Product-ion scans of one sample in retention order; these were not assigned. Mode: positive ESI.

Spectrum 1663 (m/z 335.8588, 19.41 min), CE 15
131.167   29
132.903   40
136.062   50
144.866   67
145.919   37
168.998   44
187.835   33
188.840   100
191.825   44
197.138   33
202.908   75
205.832   44
206.897   76
206.902   97
223.904   79
227.820   35
231.887   40
234.864   29
243.045   42
248.830   69
251.955   31
255.851   88
263.020   35
267.921   31
273.867   100
278.851   71
280.800   60
294.841   31
299.846   38
302.841   38
310.863   35
317.030   46
319.848   48

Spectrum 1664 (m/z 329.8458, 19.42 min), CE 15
114.946   25
118.918   27
132.902   64
135.003   26
140.921   24
167.852   34
170.915   39
184.854   42
186.926   31
191.849   45
205.840   22
212.874   45
216.855   48
227.789   30
231.842   25
232.835   48
236.903   24
248.250   28
248.827   100
249.829   22
250.842   25
253.866   22
255.779   24
258.889   70
263.842   43
268.872   28
269.842   24
270.848   28
284.806   30
287.850   91
289.840   25
290.849   24
291.839   30
292.860   33
294.876   30
305.862   37

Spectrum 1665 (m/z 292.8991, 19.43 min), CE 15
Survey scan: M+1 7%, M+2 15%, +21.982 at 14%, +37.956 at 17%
108.051   35
128.873   48
132.870   32
132.902   21
132.905   45
134.038   53
134.904   58
142.888   26
150.912   37
169.860   32
173.874   27
181.101   32
187.872   74
187.877   49
192.868   100
200.840   37
207.881   72
209.866   24
209.872   33
210.881   62
224.911   33
227.884   40
231.196   38
240.850   23
250.077   27
255.877   47

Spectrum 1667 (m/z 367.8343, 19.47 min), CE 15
137.008   8
154.893   8
175.112   8
187.838   9
197.859   9
205.103   100
206.873   8
216.895   18
222.909   11
231.837   11
235.039   11
242.842   11
249.840   11
260.984   10
273.797   19
274.836   9
274.858   11
283.877   15
289.840   14
290.017   8
293.178   10
302.896   12
307.046   11
309.795   21
311.188   10
315.137   8
322.896   10
323.011   10
352.782   18
359.090   11
364.835   8

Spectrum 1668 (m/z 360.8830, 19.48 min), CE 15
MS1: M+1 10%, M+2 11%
125.868   33
129.908   61
136.063   83
148.063   46
160.912   78
162.906   50
184.870   52
191.829   41
192.871   41
193.821   43
196.843   41
198.900   35
200.013   54
203.050   100
206.900   41
211.852   33
216.855   33
224.912   43
229.845   35
232.843   41
251.864   37
255.154   57
256.848   39
257.828   54
265.158   46
265.835   41
268.829   80
268.878   43
280.795   57
283.807   43
285.819   39
295.851   43
305.869   74
316.861   52
318.053   35
321.835   76

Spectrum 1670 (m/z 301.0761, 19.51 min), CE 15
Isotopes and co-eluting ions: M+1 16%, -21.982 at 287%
140.871   47
144.900   35
154.892   55
164.809   35
186.207   29
196.876   67
209.870   26
209.876   40
213.890   43
215.827   51
215.959   76
216.868   100
246.904   31
258.899   33
261.845   53
263.884   43

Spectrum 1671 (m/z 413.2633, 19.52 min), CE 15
122.950   73
126.839   70
166.941   82
187.826   64
213.925   58
218.130   55
228.851   70
234.939   94
243.038   91
253.962   76
260.769   76
277.727   58
279.799   61
279.881   100
281.041   58
285.823   61
300.079   61
300.840   73
300.852   94
301.887   58
306.159   55
311.801   55
313.975   58
320.818   82
320.852   64
322.796   73
323.779   91
327.810   55
338.718   88
338.757   61
355.802   87
369.899   55
379.027   58
394.759   82
407.755   58
413.263   74

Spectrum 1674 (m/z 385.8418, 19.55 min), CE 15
152.054   94
156.889   64
184.884   60
186.074   85
200.880   54
202.838   79
215.160   73
228.849   48
235.841   57
237.831   97
242.901   64
251.840   70
252.873   82
254.844   57
262.862   57
264.798   60
264.805   100
273.853   51
279.810   51
279.840   57
280.803   82
281.818   48
282.805   88
296.772   73
297.808   100
300.825   60
311.830   48
312.802   57
317.073   79
323.305   60
323.824   82
325.801   67
327.798   70
327.807   91
331.978   85
357.781   54

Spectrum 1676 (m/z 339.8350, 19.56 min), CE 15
146.993   44
149.826   40
162.909   62
173.098   25
176.055   27
184.888   35
188.825   30
189.866   35
190.043   64
190.832   45
190.869   42
192.836   58
193.971   33
204.833   31
206.905   25
229.852   58
229.872   60
237.869   33
239.869   36
243.047   35
264.797   47
294.836   38
323.195   100

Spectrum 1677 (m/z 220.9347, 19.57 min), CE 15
111.893   45
129.359   74
172.509   100

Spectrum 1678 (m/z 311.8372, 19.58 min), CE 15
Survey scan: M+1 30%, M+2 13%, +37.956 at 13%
104.105   38
110.974   56
116.902   56
122.949   97
171.857   77
185.054   67
185.834   51
185.931   56
186.833   97
186.911   72
187.828   69
188.828   49
190.037   67
191.078   100
191.214   43
191.849   90
193.871   49
204.829   62
207.857   41
211.870   41
211.880   95
211.893   49
212.878   77
223.848   69
225.916   41
229.882   82
250.850   87
251.897   49
252.911   92
253.875   41
255.800   54
260.838   46
264.918   51
267.206   51
294.833   74
301.922   67

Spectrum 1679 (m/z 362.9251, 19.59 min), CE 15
124.891   33
147.999   36
152.058   76
156.887   33
164.931   63
170.909   33
176.909   30
188.219   30
189.205   30
190.876   33
192.874   52
193.866   50
206.900   43
209.812   52
210.943   52
211.839   30
228.819   50
229.851   100
244.911   85
248.826   48
257.849   46
260.831   22
260.836   48
262.802   39
267.703   33
273.793   39
274.789   48
289.836   37
298.135   54
300.826   43
302.104   46
318.861   41
345.391   52
345.781   78

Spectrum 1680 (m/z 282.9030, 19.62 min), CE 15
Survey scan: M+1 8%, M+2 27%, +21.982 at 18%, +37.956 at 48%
102.952   67
108.042   50
111.978   77
113.961   70
118.918   40
118.929   71
136.935   39
137.012   40
140.911   29
178.965   62
180.077   35
194.874   73
201.795   29
207.863   100
207.877   33
209.128   40
209.872   83
209.878   73
217.831   48
223.273   40
225.890   38
227.885   56
249.829   31

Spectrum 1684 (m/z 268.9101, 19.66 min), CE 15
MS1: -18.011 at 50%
120.955   47
127.885   47
142.955   41
149.905   24
160.887   33
189.862   33
192.868   29
192.875   29
194.832   33
205.811   32
209.866   48
209.871   100
210.873   29
212.827   44
213.220   23
222.114   39
224.908   44
232.854   29
237.004   32
244.218   42

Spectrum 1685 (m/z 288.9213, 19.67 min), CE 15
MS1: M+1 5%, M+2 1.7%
111.868   47
117.934   29
128.874   39
129.881   45
132.905   80
138.910   73
148.883   45
152.887   29
159.046   33
162.912   65
164.870   33
170.014   45
176.923   41
178.873   33
183.825   49
185.030   29
186.878   31
202.866   69
210.877   29
211.870   35
213.865   37
214.858   27
215.866   29
219.830   100
230.878   39
231.847   45
233.166   41
251.897   51
271.776   27

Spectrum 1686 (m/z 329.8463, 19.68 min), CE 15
107.085   22
112.896   15
140.914   16
187.829   20
188.840   18
196.828   23
198.846   39
199.834   34
213.858   21
217.838   61
217.855   16
218.837   26
224.836   18
226.889   30
230.890   23
232.824   52
232.870   19
240.871   30
246.888   47
248.821   29
249.833   100
250.823   32
251.825   21
251.834   85
253.847   20
253.862   18
268.851   52
269.841   66
271.839   28
283.309   37
287.848   28
287.878   19
296.861   18
297.827   33
313.832   26
314.876   21

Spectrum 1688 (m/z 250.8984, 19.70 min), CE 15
117.834   47
149.183   50
172.164   50
172.870   69
191.967   70
208.991   100
212.863   67
214.862   63
235.794   87

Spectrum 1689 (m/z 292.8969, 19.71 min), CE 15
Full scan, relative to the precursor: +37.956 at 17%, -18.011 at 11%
120.913   47
128.896   52
156.992   31
192.873   39
201.880   29
209.875   100
210.829   41
223.877   49
225.063   39
227.882   65
245.896   29
249.869   31
256.833   31
264.897   31
282.842   31

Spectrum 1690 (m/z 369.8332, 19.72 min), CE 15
116.932   22
142.001   31
161.800   58
175.924   33
190.851   24
192.935   49
204.830   25
212.857   22
213.858   28
220.837   42
222.841   22
225.044   38
228.793   25
230.920   29
232.850   22
234.839   26
236.853   22
238.874   21
241.878   24
249.250   22
249.844   25
252.848   56
258.831   21
264.880   24
269.844   22
278.807   22
279.804   51
281.871   33
284.788   21
290.812   31
293.802   75
310.801   100
312.795   40
313.844   32
332.787   35
349.133   54

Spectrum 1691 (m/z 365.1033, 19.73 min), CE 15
113.970   76
123.045   35
128.865   37
144.932   33
189.834   28
193.029   37
199.833   65
202.885   26
218.857   28
222.819   37
245.836   63
248.032   31
253.067   30
261.849   31
271.816   28
280.001   54
283.794   28
289.791   59
289.829   16
289.835   51
290.809   100
290.964   28
292.808   50
296.787   28
298.101   28
299.212   28
299.847   28
303.789   65
307.768   35
309.797   69
313.844   59
314.855   78
325.811   43
329.847   26
331.798   35
346.049   35

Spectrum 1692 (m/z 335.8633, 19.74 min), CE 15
124.895   25
127.996   32
140.919   45
145.100   23
162.912   28
169.964   23
172.933   25
178.883   23
189.219   52
189.829   35
189.853   27
190.836   24
190.875   34
199.912   41
203.838   39
204.833   37
205.840   21
206.827   32
206.901   24
209.840   23
213.855   25
218.830   23
220.915   27
224.911   100
232.931   51
242.925   32
248.840   25
255.850   66
256.853   49
269.848   27
271.836   34
271.880   23
272.865   32
276.862   23
287.795   45
300.787   34

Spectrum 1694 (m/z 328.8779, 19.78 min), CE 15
100.077   29
116.030   100
118.920   72
119.085   33
131.018   36
132.900   28
144.931   49
156.894   38
174.049   31
175.002   64
175.074   49
182.054   31
187.149   28
190.844   26
200.840   31
208.841   46
214.917   27
217.959   46
226.817   30
231.825   74
232.820   39
242.109   56
242.881   38
248.826   31
251.845   43
252.833   36
270.840   35
270.848   31
272.850   31
272.889   51
273.864   38
274.302   33
287.848   62
287.856   68
289.864   33
295.831   38

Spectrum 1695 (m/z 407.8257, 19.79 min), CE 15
185.036   42
204.940   23
205.822   40
212.870   24
224.912   37
225.115   24
233.816   25
243.846   31
249.848   36
251.845   26
254.814   41
254.842   39
257.804   28
259.750   29
261.805   47
264.801   73
270.789   23
272.840   37
276.822   46
279.343   25
283.806   28
290.300   46
296.844   23
298.805   100
307.787   24
308.792   76
317.804   25
325.831   24
326.689   31
326.794   30
328.798   76
341.762   42
344.813   24
349.751   29
356.768   37
389.769   37

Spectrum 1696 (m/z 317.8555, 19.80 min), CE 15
132.904   56
136.001   100
142.089   42
143.878   44
171.868   54
174.916   68
180.895   91
182.065   61
182.884   61
193.832   70
196.868   37
213.867   44
218.826   49
225.823   49
230.850   61
233.832   63
233.842   68
234.949   47
238.866   37
254.887   75
266.840   54
273.090   40
273.825   40
282.846   44
298.785   63
310.761   51

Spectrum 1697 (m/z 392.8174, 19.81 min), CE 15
132.900   21
136.094   22
156.887   24
156.893   54
164.924   25
171.860   36
174.900   26
195.884   45
218.873   25
228.825   62
231.840   21
239.815   25
241.888   56
247.836   21
249.831   21
256.794   21
256.903   22
258.799   40
258.934   22
258.995   47
260.784   22
260.859   100
261.861   27
270.063   27
270.825   34
285.748   53
290.779   29
302.847   22
305.784   32
307.858   26
310.153   22
331.834   27
334.816   29
357.816   25
375.808   26
377.817   30

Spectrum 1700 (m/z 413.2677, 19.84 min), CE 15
108.019   32
140.070   100
140.962   51
147.083   37
156.927   32
172.892   39
186.973   44
189.017   34
192.895   37
202.893   66
210.884   32
211.877   32
213.864   41
222.841   56
245.877   41
249.844   93
258.776   39
258.807   36
266.798   37
267.765   39
267.805   34
275.098   34
275.826   51
278.866   32
281.804   54
295.803   56
299.205   47
302.254   39
304.781   47
327.798   34
328.800   51
329.831   73
335.824   54
338.762   36
343.736   37
353.822   36

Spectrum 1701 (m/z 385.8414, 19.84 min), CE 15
145.058   91
193.892   30
194.888   42
210.843   37
226.837   33
230.073   42
230.835   58
231.813   32
240.731   26
243.031   49
246.768   47
247.134   28
254.845   37
254.882   46
255.856   35
256.850   81
265.813   37
265.976   35
267.813   42
268.804   26
271.847   28
271.977   46
274.851   63
277.838   53
279.840   30
280.850   54
281.838   100
283.823   46
286.791   32
298.033   30
347.819   33
349.822   79
350.796   39
367.828   32
369.237   33
372.213   47

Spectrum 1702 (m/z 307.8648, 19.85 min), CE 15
122.992   5
180.901   4
192.870   8
193.035   4
194.852   4
207.875   6
209.874   100
210.875   9
224.813   4
227.885   28
228.889   4
231.042   5
250.899   29
268.908   11
272.773   5
286.915   6

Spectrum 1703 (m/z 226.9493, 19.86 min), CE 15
167.917   100

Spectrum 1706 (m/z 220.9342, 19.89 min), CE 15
132.905   100
133.916   56
168.924   56
213.839   53

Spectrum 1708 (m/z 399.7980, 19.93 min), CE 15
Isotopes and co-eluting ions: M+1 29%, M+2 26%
110.045   58
119.046   44
119.088   51
137.058   49
148.910   40
150.910   78
168.945   53
183.060   67
199.048   91
209.115   76
225.873   64
232.812   69
238.865   64
249.826   56
249.837   53
251.842   62
252.841   49
252.864   40
258.794   67
263.815   42
272.791   53
280.792   53
286.098   49
286.822   53
290.856   44
294.836   53
294.873   100
298.789   42
298.804   53
316.801   44
330.113   53
330.844   42
339.829   49
346.281   62
348.811   98
366.749   44

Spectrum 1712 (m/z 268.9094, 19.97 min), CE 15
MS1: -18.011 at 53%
120.867   31
132.903   29
144.924   59
171.864   44
178.924   63
190.111   44
192.864   61
206.904   31
209.878   65
211.882   29
212.872   100
224.912   96
235.174   29
250.898   42
255.174   29

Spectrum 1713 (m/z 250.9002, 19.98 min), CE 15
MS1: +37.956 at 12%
133.911   86
134.940   72
151.920   83
171.215   67
182.082   100
184.944   67
188.182   42
189.849   47
194.913   47

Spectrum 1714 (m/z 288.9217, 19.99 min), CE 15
107.062   26
113.902   26
118.923   49
133.065   100
133.903   56
138.909   30
141.060   68
144.097   40
144.868   56
149.906   28
166.930   32
171.089   98
176.855   42
193.865   28
197.867   57
209.876   51
211.866   32
214.881   43
216.869   42
226.879   49
249.123   36
255.896   28
274.091   77

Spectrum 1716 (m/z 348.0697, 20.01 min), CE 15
136.057   21
136.064   47
137.070   29
156.889   27
158.907   24
171.839   21
192.885   30
194.917   32
199.930   22
204.830   24
205.832   100
222.838   22
222.845   47
242.867   26
248.826   51
256.856   23
260.120   60
264.836   31
265.828   22
265.834   24
266.826   29
266.838   33
267.855   34
269.742   22
273.782   23
275.917   21
277.815   38
284.838   20
287.845   20
289.832   20
291.835   46
309.803   31
309.898   21
310.807   50
311.830   27
340.726   30

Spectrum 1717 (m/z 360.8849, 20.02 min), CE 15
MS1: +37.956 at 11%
144.928   25
163.942   29
174.831   21
179.832   65
180.079   20
182.012   21
191.867   30
206.821   21
206.903   100
209.112   20
209.872   25
214.869   33
224.914   25
226.909   22
236.856   24
238.882   39
247.898   50
250.844   20
251.831   22
255.839   25
256.852   24
264.901   35
267.882   22
273.841   21
274.796   31
274.901   26
279.840   82
283.817   30
286.796   26
294.074   21
298.850   38
310.807   30
313.836   30
315.821   25
318.037   46
335.050   34

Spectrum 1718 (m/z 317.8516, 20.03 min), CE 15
118.922   33
128.856   38
131.861   36
132.901   67
141.943   38
152.849   45
168.925   38
184.884   43
189.018   45
193.839   33
194.068   45
201.864   36
203.025   93
206.866   69
216.078   57
224.824   36
231.831   83
233.843   69
235.885   43
236.881   33
242.880   36
254.851   76
263.171   50
272.870   36
273.821   81
284.875   62
285.884   100
301.847   45

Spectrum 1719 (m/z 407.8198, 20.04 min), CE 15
147.914   35
165.006   39
174.995   33
190.838   33
196.895   41
196.915   37
197.865   33
204.828   31
230.935   48
264.792   47
264.802   39
274.075   31
275.768   43
276.847   35
292.899   35
298.805   35
299.810   43
306.775   39
311.752   35
320.825   41
321.835   48
326.800   76
327.798   52
327.812   54
331.843   50
348.793   56
350.780   37
357.805   52
360.708   41
361.032   100
361.238   61
365.833   44
371.801   67
373.790   59
379.998   31
388.792   57

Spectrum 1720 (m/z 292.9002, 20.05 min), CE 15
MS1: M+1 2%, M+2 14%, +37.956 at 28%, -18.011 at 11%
134.065   27
152.901   34
155.883   23
167.041   23
168.067   27
169.866   22
177.906   30
185.137   34
191.883   29
192.869   23
197.873   21
200.258   21
204.899   29
209.873   81
210.845   40
211.892   100
214.851   25
216.835   36
223.859   19
224.911   56
227.884   49
229.899   32
233.860   25
233.898   32
236.828   23
251.174   56
258.894   40

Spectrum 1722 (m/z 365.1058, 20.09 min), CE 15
109.064   41
131.086   71
136.062   64
136.986   46
139.005   82
143.034   72
151.104   97
162.909   38
163.078   67
169.086   49
171.860   49
174.922   72
180.025   100
189.019   82
195.172   59
199.816   62
211.029   82
212.884   44
214.081   41
221.099   54
222.113   69
230.903   59
233.014   46
247.061   64
261.852   92
262.867   69
263.179   64
264.109   69
270.795   46
279.848   72
279.861   59
283.814   54
287.777   41
288.842   85
309.803   67
352.778   46

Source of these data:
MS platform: Waters SYNAPT G2-S
